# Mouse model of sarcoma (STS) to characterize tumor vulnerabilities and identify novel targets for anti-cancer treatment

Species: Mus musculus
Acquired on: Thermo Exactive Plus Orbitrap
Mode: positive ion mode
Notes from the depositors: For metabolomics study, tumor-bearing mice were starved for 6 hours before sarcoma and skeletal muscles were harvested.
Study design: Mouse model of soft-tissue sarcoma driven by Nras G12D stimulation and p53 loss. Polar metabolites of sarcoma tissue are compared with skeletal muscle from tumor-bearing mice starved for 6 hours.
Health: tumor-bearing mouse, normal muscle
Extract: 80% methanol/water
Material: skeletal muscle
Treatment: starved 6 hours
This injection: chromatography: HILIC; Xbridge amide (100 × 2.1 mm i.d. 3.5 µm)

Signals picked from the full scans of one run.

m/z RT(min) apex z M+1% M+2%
88.112 6.71 5.4e4 - - -
280.103 6.73 4.8e4 - - -
195.063 6.73 2.5e4 - - -
165.051 6.75 4.2e5 - - -
137.046 6.75 3.3e5 - - -
283.033 6.75 6.1e4 - - -
757.555 6.75 5.2e4 - - -
232.170 6.75 3.3e4 - - -
237.124 6.75 2.2e4 - - -
335.128 6.75 2.2e4 - - -
203.139 6.77 1.5e5 - - -
101.107 6.77 1.1e5 - - -
133.099 6.77 8.7e4 - - -
286.115 6.77 8.4e4 - - -
132.109 6.77 6.3e4 - - -
274.274 6.77 4.6e4 - - -
314.092 6.77 3.4e4 - - -
132.110 6.77 3.1e4 - - -
578.442 6.77 2.7e4 - - -
231.074 6.77 2.6e4 - - -
132.118 6.77 2.5e4 - - -
132.085 6.77 2.3e4 - - -
225.121 6.77 2.3e4 - - -
132.107 6.79 1.2e5 - - -
260.186 6.79 4.2e4 - - -
255.119 6.79 2.3e4 - - -
114.128 6.82 2.4e5 1 8 -
140.038 6.82 8.6e4 - - -
141.102 6.82 5.3e4 - - -
132.119 6.82 2.1e4 - - -
102.103 6.84 1.0e5 - - -
87.044 6.84 8.2e4 - - -
125.071 6.84 5.7e4 - - -
166.073 6.84 5.5e4 - - -
132.077 6.84 5.0e4 - - -
227.086 6.84 3.2e4 - - -
175.072 6.84 3.1e4 - - -
160.108 6.84 3.0e4 - - -
270.060 6.84 2.5e4 - - -
132.087 6.84 2.3e4 - - -
284.099 6.86 4.1e5 1 10 -
306.081 6.86 3.5e5 1 11 -
247.094 6.86 2.4e5 1 11 -
111.055 6.86 1.7e5 - - -
322.055 6.86 1.2e5 1 11 -
298.097 6.86 9.2e4 1 15 -
200.085 6.86 6.3e4 - - -
546.489 6.86 4.9e4 1 32 -
199.064 6.86 2.1e4 - - -
230.139 6.88 2.4e5 - - -
302.197 6.88 8.2e4 - - -
137.059 6.88 2.6e4 - - -
221.003 6.88 2.5e4 - - -
158.013 6.90 4.6e5 - - -
202.119 6.90 2.1e5 1 9 -
124.087 6.90 1.7e5 - - -
175.058 6.90 1.6e5 - - -
189.087 6.90 3.3e4 - - -
211.069 6.90 2.8e4 - - -
260.150 6.90 2.4e4 - - -
160.046 6.93 1.1e5 1 12 15
186.076 6.93 4.3e4 - - -
86.060 6.93 3.6e4 - - -
183.113 6.93 2.8e4 - - -
176.023 6.93 2.4e4 - - -
465.346 6.93 2.3e4 - - -
244.079 6.95 2.9e5 1 8 -
150.113 6.95 2.8e5 1 6 -
204.087 6.95 8.3e4 - - -
138.055 6.95 5.5e4 - - -
248.081 6.95 5.2e4 - - -
116.118 6.95 3.7e4 - - -
302.085 6.95 3.6e4 - - -
154.084 6.95 3.1e4 - - -
144.066 6.95 3.1e4 - - -
222.097 6.95 2.9e4 - - -
359.125 6.95 2.9e4 - - -
134.996 6.95 2.8e4 - - -
135.044 6.95 2.6e4 - - -
230.070 6.97 1.5e5 - - -
176.066 6.97 1.3e5 1 9 -
232.103 6.97 9.0e4 - - -
219.134 6.97 8.6e4 - - -
260.053 6.97 5.4e4 - - -
229.086 6.97 5.2e4 - - -
236.124 6.97 3.9e4 - - -
200.128 6.97 3.4e4 - - -
87.093 6.97 3.3e4 - - -
188.054 6.97 3.3e4 - - -
85.065 6.97 3.2e4 - - -
198.088 6.97 3.0e4 - - -
432.238 6.97 3.0e4 - - -
175.002 6.97 2.9e4 - - -
160.097 6.97 2.6e4 - - -
366.139 6.97 2.5e4 - - -
252.102 6.97 2.4e4 - - -
301.143 6.97 2.1e4 - - -
83.086 6.99 3.7e5 1 8 -
159.028 6.99 1.5e5 - - -
111.067 6.99 5.2e4 - - -
